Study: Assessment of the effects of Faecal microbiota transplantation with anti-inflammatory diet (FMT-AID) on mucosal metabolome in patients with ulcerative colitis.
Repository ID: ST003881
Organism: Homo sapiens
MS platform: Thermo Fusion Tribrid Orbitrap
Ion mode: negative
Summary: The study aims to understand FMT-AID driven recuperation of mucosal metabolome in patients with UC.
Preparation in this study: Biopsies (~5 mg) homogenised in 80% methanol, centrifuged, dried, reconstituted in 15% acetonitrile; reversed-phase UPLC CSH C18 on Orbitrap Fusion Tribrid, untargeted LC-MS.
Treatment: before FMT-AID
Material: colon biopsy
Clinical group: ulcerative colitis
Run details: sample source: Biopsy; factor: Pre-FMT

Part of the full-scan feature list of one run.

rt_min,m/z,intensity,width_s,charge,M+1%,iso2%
6.79,683.447,1.4e4,9,-,-,-
6.79,233.103,1.1e4,16,-,-,-
6.79,250.072,1.1e4,28,-,-,-
6.79,174.960,8.6e3,18,-,-,-
6.79,137.991,6.7e3,39,-,-,-
6.79,137.036,6.4e3,64,-,-,-
6.82,438.567,2.8e4,94,-,-,-
6.82,531.279,2.3e4,11,-,-,-
6.82,209.085,1.6e4,11,-,-,-
6.82,238.932,1.2e4,208,-,-,-
6.82,326.209,1.0e4,9,-,-,-
6.82,248.078,8.3e3,153,-,-,-
6.82,197.963,6.8e3,66,-,-,-
6.82,207.068,5.9e3,27,-,-,-
6.82,68.996,5.6e3,34,-,-,-
6.82,180.900,5.5e3,12,-,-,-
6.85,743.407,2.2e4,9,-,-,-
6.85,502.118,1.0e4,51,-,-,-
6.85,229.108,9.7e3,23,-,-,-
6.85,177.019,6.4e3,20,-,-,-
6.85,320.063,5.2e3,14,-,-,-
6.88,146.923,3.8e4,27,-,-,-
6.88,215.093,2.3e4,23,-,-,-
6.88,189.932,1.8e4,229,-,-,-
6.88,401.204,1.2e4,11,-,-,-
6.88,183.987,7.3e3,59,-,-,-
6.88,320.886,6.7e3,83,-,-,-
6.91,91.013,4.2e4,11,-,-,-
6.91,90.994,3.7e4,14,-,-,-
6.91,333.113,1.8e4,7,-,-,-
6.91,218.049,1.0e4,28,-,-,-
6.94,91.001,2.6e4,14,-,-,-
6.94,177.957,1.9e4,194,-,-,-
6.94,324.529,1.4e4,147,-,-,-
6.94,241.125,9.5e3,14,-,-,-
6.94,201.906,5.9e3,14,-,-,-
6.94,207.968,5.5e3,11,-,-,-
6.94,181.051,4.6e3,9,-,-,-
6.97,259.130,1.6e4,14,-,-,-
6.97,344.183,1.3e4,16,-,-,-
6.97,208.054,7.2e3,89,-,-,-
6.97,213.077,6.7e3,16,-,-,-
6.97,403.879,6.6e3,30,-,-,-
6.97,203.087,6.5e3,18,-,-,-
6.97,179.071,5.9e3,25,-,-,-
6.97,73.970,5.7e3,41,-,-,-
6.97,177.056,5.7e3,37,-,-,-
6.97,254.982,4.9e3,14,-,-,-
7.00,154.014,1.8e4,46,-,-,-
7.00,652.295,1.8e4,7,-,-,-
7.00,433.173,1.5e4,7,-,-,-
7.00,727.270,1.4e4,7,-,-,-
7.00,701.363,6.8e3,7,-,-,-
7.00,324.882,6.5e3,28,-,-,-
7.00,91.099,6.0e3,66,-,-,-
7.00,240.903,5.8e3,28,-,-,-
7.03,316.188,4.7e4,11,-,-,-
7.03,661.871,3.3e4,7,2,69,-
7.03,112.999,2.1e4,16,-,-,-
7.03,510.257,1.4e4,9,-,-,-
7.03,211.918,1.2e4,188,-,-,-
7.03,271.929,1.1e4,199,-,-,-
7.03,155.035,1.0e4,313,-,-,-
7.03,242.176,1.0e4,377,-,-,-
7.03,184.993,7.5e3,78,-,-,-
7.03,458.862,6.5e3,11,-,-,-
7.03,254.989,6.4e3,25,-,-,-
7.03,115.021,6.2e3,39,-,-,-
7.03,118.051,6.0e3,37,-,-,-
7.03,127.004,5.3e3,30,-,-,-
7.06,394.162,9.7e4,11,1,20,-
7.06,784.495,2.1e4,7,-,-,-
7.06,219.952,1.8e4,211,-,-,-
7.06,226.966,1.7e4,169,-,-,-
7.06,289.934,1.0e4,154,-,-,-
7.06,458.579,7.9e3,46,-,-,-
7.06,112.004,7.5e3,16,-,-,-
7.06,277.877,6.3e3,16,-,-,-
7.06,196.062,5.5e3,23,-,-,-
7.09,90.994,4.8e4,23,-,-,-
7.09,158.978,4.5e4,231,-,-,-
7.09,363.120,3.0e4,9,-,-,-
7.09,358.199,2.1e4,9,-,-,-
7.09,174.002,2.1e4,195,-,-,-
7.09,215.922,1.5e4,75,-,-,-
7.09,112.972,9.7e3,204,-,-,-
7.09,330.204,8.3e3,7,-,-,-
7.09,190.051,8.0e3,18,-,-,-
7.09,174.960,7.9e3,28,-,-,-
7.09,288.937,7.7e3,53,-,-,-
7.09,582.881,7.7e3,46,-,-,-
7.09,102.949,6.7e3,34,-,-,-
7.12,241.119,6.6e4,11,-,-,-
7.12,615.347,4.7e4,7,1,27,-
7.12,91.013,3.5e4,9,-,-,-
7.12,233.007,2.5e4,21,-,-,-
7.12,114.990,1.6e4,266,-,-,-
7.12,221.010,1.3e4,172,-,-,-
7.12,174.931,6.8e3,41,-,-,-
7.12,199.001,6.4e3,46,-,-,-
7.15,401.241,4.6e4,9,-,-,-
7.15,602.316,1.6e4,9,-,-,-
7.15,172.958,9.1e3,131,-,-,-
7.18,586.252,9.4e4,9,2,56,-
7.18,731.833,2.0e4,14,2,68,-
7.18,421.137,1.7e4,7,-,-,-
7.18,176.960,1.6e4,256,-,-,-
7.18,219.124,1.6e4,9,-,-,-
7.18,378.167,1.4e4,7,-,-,-
7.18,214.108,1.3e4,12,-,-,-
7.18,209.046,9.3e3,12,-,-,-
7.18,448.146,9.0e3,43,-,-,-
7.18,150.983,8.1e3,36,-,-,-
7.18,224.999,6.1e3,25,-,-,-
7.21,306.938,1.6e4,89,-,-,-
7.21,222.950,1.4e4,73,-,-,-
7.21,406.136,1.4e4,144,-,-,-
7.21,200.986,7.6e3,94,-,-,-
7.21,173.118,6.8e3,66,-,-,-
7.24,91.013,4.7e4,14,-,-,-
7.24,199.059,4.4e4,11,-,-,-
7.24,260.096,3.2e4,7,-,-,-
7.24,401.204,2.5e4,9,-,-,-
7.24,216.049,2.4e4,11,-,-,-
7.24,257.103,1.2e4,11,-,-,-
7.24,441.197,1.1e4,11,-,-,-
7.24,285.171,8.8e3,7,-,-,-
7.24,161.082,8.5e3,9,-,-,-
7.27,144.045,4.7e4,25,-,-,-
7.27,735.380,4.5e4,9,2,73,-
7.27,528.229,2.4e4,7,-,-,-
7.27,112.999,2.0e4,28,-,-,-
7.27,228.960,1.6e4,217,-,-,-
7.27,458.862,7.8e3,28,-,-,-
7.27,198.041,5.3e3,20,-,-,-
7.30,495.210,5.8e4,9,-,-,-
7.30,502.252,2.5e4,9,-,-,-
7.30,458.078,2.0e4,119,-,-,-
7.30,504.229,1.9e4,7,-,-,-
7.30,672.322,1.3e4,7,-,-,-
7.30,293.115,1.3e4,9,-,-,-
7.30,257.919,5.6e3,18,-,-,-
7.33,708.285,3.4e4,7,-,-,-
7.33,696.358,2.5e4,9,-,-,-
7.33,746.337,1.8e4,11,-,-,-
7.33,181.051,1.1e4,32,-,-,-
7.33,311.935,9.1e3,165,-,-,-
7.33,162.934,7.2e3,28,-,-,-
7.33,142.087,4.6e3,16,-,-,-
7.36,90.993,3.4e4,9,-,-,-
7.36,186.077,2.4e4,37,-,-,-
7.36,193.014,1.4e4,50,-,-,-
7.36,225.113,1.1e4,23,-,-,-
7.39,528.268,1.7e4,9,-,-,-
7.39,744.391,9.3e3,9,-,-,-
7.39,444.247,8.4e3,9,-,-,-
7.39,259.119,7.9e3,7,-,-,-
7.39,203.087,7.4e3,25,-,-,-
7.39,240.034,7.1e3,16,-,-,-
7.39,159.979,6.7e3,27,-,-,-
7.39,153.056,6.6e3,62,-,-,-
7.39,112.004,6.3e3,12,-,-,-
7.39,194.990,6.0e3,14,-,-,-
7.42,391.199,2.4e4,9,-,-,-
7.42,203.093,2.2e4,14,-,-,-
7.42,506.189,1.2e4,7,-,-,-
7.42,175.984,1.0e4,9,-,-,-
7.42,184.950,6.9e3,66,-,-,-
7.42,132.948,6.4e3,11,-,-,-
7.42,174.056,6.0e3,16,-,-,-
7.44,208.062,6.9e4,9,-,-,-
7.44,91.013,5.0e4,16,-,-,-
7.44,436.173,2.9e4,9,-,-,-
7.44,230.104,1.5e4,11,-,-,-
7.44,227.129,6.6e3,11,-,-,-
7.47,445.213,2.7e4,7,-,-,-
7.47,89.015,1.0e4,9,-,-,-
7.47,392.165,9.5e3,11,-,-,-
7.47,484.278,9.5e3,9,-,-,-
7.47,221.082,7.1e3,59,-,-,-
7.47,254.917,6.2e3,20,-,-,-
7.47,379.922,5.8e3,16,-,-,-
7.50,192.067,1.1e5,11,1,8,-
7.50,446.906,3.2e4,169,-,-,-
7.50,843.496,2.2e4,7,-,-,-
7.50,145.942,8.6e3,91,-,-,-
7.50,260.054,8.2e3,7,-,-,-
7.50,237.062,8.2e3,89,-,-,-
7.50,153.003,8.1e3,87,-,-,-
7.50,233.947,4.8e3,16,-,-,-
7.53,473.226,3.3e4,7,-,-,-
7.53,275.104,2.5e4,9,-,-,-
7.53,458.262,1.5e4,7,-,-,-
7.53,542.284,1.1e4,7,-,-,-
7.53,600.279,9.7e3,9,-,-,-
7.53,202.961,8.1e3,67,-,-,-
7.53,229.108,7.6e3,27,-,-,-
7.53,246.075,6.2e3,12,-,-,-
7.53,236.927,5.6e3,12,-,-,-
7.53,401.241,4.6e3,7,-,-,-
7.56,319.096,5.2e4,14,-,-,-
7.56,290.161,5.2e4,7,-,-,-
7.56,340.224,4.8e4,9,-,-,-
7.56,442.231,2.1e4,7,-,-,-
7.56,148.919,1.8e4,229,-,-,-
7.56,321.094,1.7e4,21,-,-,-
7.56,346.115,1.6e4,12,-,-,-
7.56,300.193,1.3e4,12,-,-,-
7.56,558.294,1.3e4,12,-,-,-
7.56,299.924,1.0e4,144,-,-,-
7.56,222.947,7.7e3,16,-,-,-
7.56,320.953,7.4e3,30,-,-,-
7.56,351.905,6.8e3,14,-,-,-
7.59,209.046,4.5e4,9,-,-,-
7.59,224.057,4.0e4,9,-,-,-
7.59,247.119,3.9e4,9,-,-,-
7.59,514.300,2.5e4,7,-,-,-
7.59,112.999,1.0e4,25,-,-,-
7.59,113.061,8.4e3,64,-,-,-
7.59,279.024,6.1e3,11,-,-,-
7.59,85.029,6.0e3,37,-,-,-
7.59,195.989,5.7e3,20,-,-,-
7.62,280.938,1.9e4,101,-,-,-
7.62,245.103,1.7e4,16,-,-,-
7.62,314.209,8.3e3,9,-,-,-
7.62,166.015,5.8e3,16,-,-,-
7.62,162.049,5.0e3,18,-,-,-
7.65,230.956,6.5e4,218,-,-,-
7.65,91.013,4.4e4,5,-,-,-
7.65,616.332,4.2e4,7,1,24,-
7.65,204.067,2.5e4,9,-,-,-
7.65,508.877,1.7e4,142,-,-,-
7.65,297.135,1.2e4,7,-,-,-
7.68,674.373,8.2e4,7,1,28,-
7.68,283.119,8.0e4,16,1,19,-
7.68,199.098,5.4e4,12,-,-,-
7.68,551.252,1.7e4,7,-,-,-
7.68,206.082,1.3e4,11,-,-,-
7.68,372.214,1.3e4,11,-,-,-
7.68,357.215,1.1e4,20,-,-,-
7.68,390.874,9.4e3,165,-,-,-
7.68,100.926,8.2e3,137,-,-,-
7.71,145.087,8.2e4,9,-,-,-
7.71,781.348,2.7e4,7,2,94,-
7.71,358.199,2.2e4,12,-,-,-
7.71,196.985,1.3e4,16,-,-,-
7.71,349.907,1.2e4,114,-,-,-
7.71,213.076,1.2e4,11,-,-,-
7.71,330.204,1.1e4,14,-,-,-
7.71,368.890,9.9e3,167,-,-,-
7.71,431.230,8.9e3,12,-,-,-
7.71,103.004,8.8e3,43,-,-,-
7.71,438.979,6.7e3,11,-,-,-
7.71,112.972,6.6e3,20,-,-,-
7.74,247.082,4.0e4,9,-,-,-
7.74,348.193,3.3e4,7,-,-,-
7.74,247.023,2.3e4,7,-,-,-
7.74,558.315,1.7e4,7,-,-,-
7.74,251.054,1.6e4,7,-,-,-
7.74,699.369,1.4e4,7,-,-,-
7.74,139.076,1.3e4,7,-,-,-
7.74,253.919,1.1e4,154,-,-,-
7.74,391.199,1.1e4,9,-,-,-
7.74,132.948,7.3e3,12,-,-,-
7.74,202.961,7.0e3,27,-,-,-
7.77,187.098,1.1e5,11,-,-,-
7.77,152.978,3.5e4,254,-,-,-
7.77,544.278,1.5e4,11,-,-,-
7.77,276.128,8.9e3,9,-,-,-
7.77,342.240,8.7e3,20,-,-,-
7.77,184.098,8.1e3,20,-,-,-
7.77,351.905,7.0e3,14,-,-,-
7.77,104.929,7.0e3,23,-,-,-
7.80,91.013,4.5e4,23,-,-,-
7.80,257.035,3.5e4,7,-,-,-
7.80,263.052,3.3e4,9,-,-,-
7.80,364.125,3.2e4,215,-,-,-
7.80,189.077,2.5e4,11,-,-,-
7.80,528.711,2.4e4,14,2,65,-
7.80,111.081,2.4e4,7,-,-,-
7.80,364.188,2.1e4,7,-,-,-
7.80,345.119,1.9e4,7,-,-,-
7.80,441.236,1.6e4,12,-,-,-
7.80,299.114,1.3e4,9,-,-,-
7.80,387.166,1.1e4,7,-,-,-
7.80,415.220,9.7e3,9,-,-,-
7.80,266.538,8.7e3,25,-,-,-
7.80,71.014,8.6e3,43,-,-,-
7.80,242.976,6.6e3,20,-,-,-
7.83,138.020,7.6e4,11,-,-,-
7.83,270.096,2.7e4,7,-,-,-
7.83,427.256,2.1e4,7,-,-,-
7.83,285.098,1.5e4,23,-,-,-
7.83,196.025,1.3e4,16,-,-,-
7.83,137.036,8.1e3,18,-,-,-
7.83,132.012,7.4e3,62,-,-,-
7.83,172.061,6.0e3,25,-,-,-
7.86,311.172,4.9e4,11,-,-,-
7.86,387.225,2.8e4,7,-,-,-
7.86,334.187,2.4e4,7,-,-,-
7.86,369.083,1.2e4,12,-,-,-
7.86,130.929,1.1e4,114,-,-,-
7.86,228.994,1.0e4,59,-,-,-
7.86,162.934,7.5e3,21,-,-,-
7.86,100.944,5.3e3,23,-,-,-
7.89,157.087,2.8e4,34,-,-,-
7.89,154.974,2.5e4,85,-,-,-
7.89,397.246,1.4e4,12,-,-,-
7.89,301.129,1.3e4,11,-,-,-
7.89,374.209,1.2e4,12,-,-,-
7.89,254.939,1.1e4,89,-,-,-
7.89,488.252,9.4e3,7,-,-,-
7.89,270.971,8.3e3,68,-,-,-
7.89,271.119,6.6e3,20,-,-,-
7.92,265.166,8.0e4,11,1,14,-
7.92,443.288,4.4e4,7,-,-,-
7.92,294.954,1.9e4,57,-,-,-
7.92,301.143,1.1e4,9,-,-,-
7.92,306.919,1.1e4,167,-,-,-
7.92,160.977,1.1e4,220,-,-,-
7.92,330.921,9.1e3,69,-,-,-
7.92,232.932,8.4e3,53,-,-,-
7.92,156.030,7.6e3,37,-,-,-
7.92,134.922,6.0e3,20,-,-,-
7.95,91.013,3.5e4,7,-,-,-
7.95,271.068,2.2e4,7,-,-,-
7.95,485.153,1.2e4,9,-,-,-
7.95,260.902,1.0e4,80,-,-,-
7.95,437.277,8.5e3,7,-,-,-
7.95,582.881,7.6e3,20,-,-,-
7.98,815.922,1.1e5,7,2,99,-
7.98,274.112,5.7e4,5,1,12,-
7.98,204.957,2.1e4,76,-,-,-
7.98,347.125,1.3e4,7,-,-,-
7.98,407.007,7.9e3,46,-,-,-
7.98,203.093,7.6e3,20,-,-,-
7.98,159.979,7.3e3,14,-,-,-
7.98,117.925,7.1e3,23,-,-,-
7.98,187.061,6.5e3,21,-,-,-
7.98,246.937,5.9e3,23,-,-,-
7.98,174.931,5.2e3,11,-,-,-
8.01,127.076,9.0e4,14,-,-,-
8.01,239.054,4.1e4,12,1,22,-
8.01,175.098,2.6e4,11,-,-,-
8.01,194.906,2.1e4,172,-,-,-
8.01,502.252,2.0e4,7,-,-,-
8.01,304.080,1.1e4,7,-,-,-
8.01,239.092,1.0e4,12,-,-,-
8.01,273.135,9.6e3,46,-,-,-
8.01,255.019,9.2e3,11,-,-,-
8.01,89.015,8.2e3,34,-,-,-
8.01,259.010,7.9e3,20,-,-,-
8.01,112.972,7.6e3,18,-,-,-
8.01,118.992,7.3e3,39,-,-,-
8.01,178.957,6.4e3,16,-,-,-
8.01,257.919,6.2e3,16,-,-,-
8.01,171.947,6.2e3,14,-,-,-
8.04,269.103,7.1e4,11,-,-,-
8.04,168.030,3.0e4,18,-,-,-
8.04,384.936,2.4e4,169,-,-,-
8.04,515.284,2.1e4,7,-,-,-
8.04,261.036,1.4e4,11,-,-,-
8.04,252.039,8.6e3,12,-,-,-
8.04,462.192,8.2e3,7,-,-,-
8.04,115.076,7.0e3,11,-,-,-
8.04,174.960,6.9e3,11,-,-,-
8.04,324.882,5.9e3,12,-,-,-
8.04,320.953,5.8e3,20,-,-,-
8.04,142.975,5.7e3,27,-,-,-
8.07,90.994,4.2e4,11,-,-,-
8.07,197.082,3.2e4,11,-,-,-
8.07,244.972,2.1e4,57,-,-,-
8.07,177.056,1.9e4,11,-,-,-
8.07,112.999,1.7e4,14,-,-,-
8.07,300.902,1.3e4,179,-,-,-
8.07,259.119,9.9e3,25,-,-,-
8.07,207.968,6.8e3,43,-,-,-
8.07,232.993,6.8e3,25,-,-,-
8.07,115.922,6.5e3,16,-,-,-
8.10,316.948,5.8e4,170,-,-,-
8.10,151.040,5.4e4,16,-,-,-
8.10,385.162,4.2e4,7,-,-,-
8.10,217.108,3.5e4,11,-,-,-
8.10,375.166,2.6e4,7,-,-,-
8.10,237.077,1.4e4,14,-,-,-
8.10,452.923,1.3e4,154,-,-,-
8.10,112.988,1.2e4,16,-,-,-
8.10,266.538,1.1e4,39,-,-,-
8.10,239.000,9.9e3,37,-,-,-
8.10,330.899,8.1e3,87,-,-,-
8.10,285.135,8.0e3,14,-,-,-
8.10,255.088,7.2e3,9,-,-,-
8.10,236.026,6.7e3,21,-,-,-
8.13,101.934,8.8e4,167,-,-,-
8.13,192.929,7.7e4,229,-,-,-
8.13,335.171,5.9e4,7,-,-,-
8.13,146.923,4.1e4,69,-,-,-
8.13,468.247,1.5e4,9,-,-,-
8.13,322.887,1.5e4,199,-,-,-
8.13,275.150,1.1e4,12,-,-,-
